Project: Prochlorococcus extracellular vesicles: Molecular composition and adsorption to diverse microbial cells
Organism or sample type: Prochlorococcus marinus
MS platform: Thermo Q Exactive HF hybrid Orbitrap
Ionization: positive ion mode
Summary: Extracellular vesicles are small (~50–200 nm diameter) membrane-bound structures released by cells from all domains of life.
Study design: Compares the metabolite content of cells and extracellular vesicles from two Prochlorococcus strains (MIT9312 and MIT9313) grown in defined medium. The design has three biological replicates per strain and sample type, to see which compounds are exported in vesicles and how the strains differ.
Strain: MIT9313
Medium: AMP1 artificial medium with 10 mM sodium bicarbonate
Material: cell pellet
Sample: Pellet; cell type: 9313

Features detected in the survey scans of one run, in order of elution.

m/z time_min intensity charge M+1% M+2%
181.083 8.98 3.2e5 - - -
94.546 8.98 1.4e5 - - -
224.019 8.98 8.1e4 - - -
192.138 8.99 1.6e5 - - -
184.083 8.99 1.2e5 - - -
142.086 8.99 6.1e4 - - -
189.087 9.01 3.2e5 - - -
211.180 9.01 1.1e5 - - -
199.181 9.01 7.9e4 - - -
224.078 9.01 7.7e4 - - -
166.185 9.01 6.4e4 - - -
613.415 9.01 5.9e4 - - -
130.050 9.02 1.7e5 - - -
171.076 9.02 7.1e4 - - -
610.184 9.04 6.7e4 - - -
194.104 9.04 6.0e4 - - -
757.092 9.04 5.6e4 - - -
84.045 9.05 5.6e4 - - -
130.123 9.07 4.6e5 - - -
104.107 9.07 1.0e5 - - -
391.284 9.07 6.7e4 - - -
215.094 9.08 1.3e5 - - -
479.187 9.08 1.2e5 - - -
128.107 9.08 6.0e4 - - -
345.003 9.10 6.7e4 - - -
718.022 9.12 1.8e5 - - -
119.082 9.13 4.1e5 - - -
220.118 9.13 3.4e5 - - -
720.019 9.15 1.7e5 - - -
93.022 9.15 6.3e4 - - -
214.099 9.16 1.9e5 - - -
139.050 9.18 2.0e5 - - -
171.186 9.21 5.9e4 - - -
239.149 9.21 5.8e4 - - -
241.112 9.24 5.9e4 - - -
343.006 9.27 9.1e4 - - -
240.109 9.29 4.8e5 - - -
94.546 9.29 1.3e5 - - -
184.108 9.30 1.2e5 - - -
106.087 9.32 2.9e5 - - -
716.024 9.33 1.5e5 - - -
91.055 9.35 2.0e5 - - -
714.029 9.35 7.7e4 - - -
154.134 9.36 6.4e5 1 10 -
183.037 9.36 9.9e4 - - -
755.096 9.36 6.4e4 - - -
99.056 9.38 3.3e5 - - -
105.043 9.38 1.7e5 - - -
160.076 9.38 9.6e4 - - -
114.559 9.41 5.1e5 - - -
408.175 9.44 1.7e5 1 34 -
722.015 9.44 9.4e4 - - -
157.097 9.46 1.0e5 - - -
126.078 9.50 5.8e4 - - -
491.253 9.52 1.3e5 - - -
110.072 9.53 4.6e5 - - -
157.170 9.55 4.4e5 - - -
115.059 9.55 6.2e4 - - -
190.107 9.57 4.4e5 1 9 -
94.546 9.57 1.3e5 - - -
176.071 9.58 1.1e5 - - -
155.069 9.58 8.0e4 - - -
126.077 9.60 7.5e4 - - -
210.196 9.63 5.7e4 - - -
725.049 9.66 6.4e4 - - -
257.186 9.67 1.7e5 - - -
230.047 9.69 1.2e5 - - -
346.038 9.69 6.1e4 - - -
102.034 9.72 6.5e4 - - -
361.100 9.74 1.3e5 - - -
105.074 9.74 7.9e4 - - -
218.113 9.75 2.5e5 - - -
549.064 9.75 1.3e5 - - -
825.063 9.75 8.6e4 - - -
548.066 9.75 8.1e4 - - -
421.549 9.75 7.9e4 - - -
390.054 9.75 5.9e4 - - -
873.572 9.75 5.8e4 - - -
344.041 9.77 3.5e5 - - -
397.044 9.77 2.0e5 - - -
449.048 9.77 1.1e5 - - -
654.072 9.77 1.0e5 - - -
716.562 9.77 6.0e4 - - -
165.055 9.78 2.4e5 - - -
94.546 9.78 1.4e5 - - -
712.568 9.78 9.3e4 - - -
119.049 9.78 7.9e4 - - -
136.076 9.80 3.6e5 - - -
123.044 9.80 1.5e5 - - -
223.108 9.80 6.1e4 - - -
389.056 9.81 5.4e5 - - -
873.075 9.81 3.1e5 - - -
870.080 9.81 1.6e5 - - -
232.044 9.81 1.4e5 - - -
817.076 9.81 1.4e5 - - -
365.550 9.81 1.2e5 - - -
713.566 9.81 9.1e4 - - -
224.058 9.81 8.9e4 - - -
147.044 9.81 6.4e4 - - -
395.047 9.83 6.2e5 - - -
658.067 9.83 6.1e5 - - -
495.063 9.83 5.5e5 - - -
656.069 9.83 3.6e5 - - -
609.057 9.83 3.1e5 - - -
505.048 9.83 2.5e5 - - -
289.041 9.83 2.5e5 - - -
819.073 9.83 2.1e5 - - -
417.555 9.83 1.8e5 - - -
425.176 9.83 1.0e5 - - -
666.054 9.83 9.8e4 - - -
156.978 9.83 9.4e4 - - -
554.557 9.83 8.8e4 - - -
311.548 9.83 7.6e4 - - -
715.564 9.83 7.5e4 - - -
471.557 9.83 6.9e4 - - -
206.102 9.83 6.9e4 - - -
759.029 9.83 5.9e4 - - -
607.060 9.85 5.2e5 - - -
603.066 9.85 3.1e5 - - -
341.044 9.85 1.6e5 - - -
244.093 9.85 1.5e5 - - -
366.549 9.85 1.1e5 - - -
172.991 9.85 8.5e4 - - -
367.547 9.85 8.0e4 - - -
760.027 9.85 6.6e4 - - -
242.223 9.86 4.4e5 1 14 -
173.092 9.86 2.2e5 - - -
821.070 9.86 1.8e5 - - -
212.020 9.86 1.0e5 - - -
214.017 9.86 1.0e5 - - -
553.558 9.86 9.7e4 - - -
723.052 9.88 3.1e5 - - -
720.055 9.88 2.4e5 - - -
452.045 9.88 2.2e5 - - -
88.113 9.88 2.1e5 - - -
708.073 9.88 1.6e5 - - -
823.068 9.88 1.4e5 - - -
714.565 9.88 1.0e5 - - -
239.037 9.88 1.0e5 - - -
443.057 9.88 9.4e4 - - -
551.560 9.88 6.8e4 - - -
314.117 9.88 6.4e4 - - -
153.984 9.88 6.0e4 - - -
195.010 9.89 4.4e5 - - -
664.058 9.89 2.6e5 - - -
445.054 9.89 2.5e5 - - -
418.553 9.89 2.3e5 - - -
871.078 9.89 2.0e5 - - -
207.983 9.89 1.9e5 - - -
143.154 9.89 1.6e5 - - -
337.050 9.89 1.4e5 - - -
392.051 9.89 1.3e5 - - -
558.051 9.89 9.2e4 - - -
722.052 9.89 9.0e4 - - -
472.555 9.89 8.7e4 - - -
815.078 9.89 7.0e4 - - -
551.062 9.91 6.4e5 - - -
660.064 9.91 6.3e5 - - -
718.058 9.91 6.2e5 - - -
662.061 9.91 5.7e5 - - -
605.063 9.91 5.1e5 1 46 -
550.063 9.91 4.4e5 - - -
874.073 9.91 4.0e5 1 69 60
339.048 9.91 2.5e5 - - -
447.051 9.91 2.4e5 - - -
608.058 9.91 2.0e5 - - -
604.064 9.91 1.4e5 - - -
500.054 9.91 1.3e5 - - -
611.054 9.91 1.2e5 - - -
552.559 9.91 1.2e5 - - -
364.552 9.91 1.1e5 - - -
416.556 9.91 9.7e4 - - -
601.069 9.91 8.9e4 - - -
498.056 9.91 8.4e4 - - -
394.048 9.91 8.3e4 - - -
502.051 9.91 7.3e4 - - -
310.550 9.91 7.0e4 - - -
875.569 9.91 6.9e4 - - -
313.545 9.91 6.6e4 - - -
761.025 9.91 6.6e4 - - -
180.138 9.91 6.6e4 - - -
711.568 9.91 6.6e4 - - -
154.980 9.92 3.4e5 - - -
872.076 9.92 3.3e5 - - -
419.552 9.92 2.2e5 - - -
420.550 9.92 1.4e5 - - -
234.041 9.92 8.4e4 - - -
610.056 9.92 6.1e4 - - -
474.552 9.92 5.6e4 - - -
181.038 9.94 4.4e5 - - -
152.983 9.94 4.1e5 - - -
312.547 9.94 1.1e5 - - -
170.994 9.94 8.9e4 - - -
600.020 9.94 6.0e4 - - -
209.981 9.95 8.8e4 - - -
121.053 9.95 8.6e4 - - -
200.002 9.95 6.8e4 - - -
156.984 9.97 2.6e5 - - -
209.987 9.97 2.1e5 - - -
203.103 9.97 1.6e5 - - -
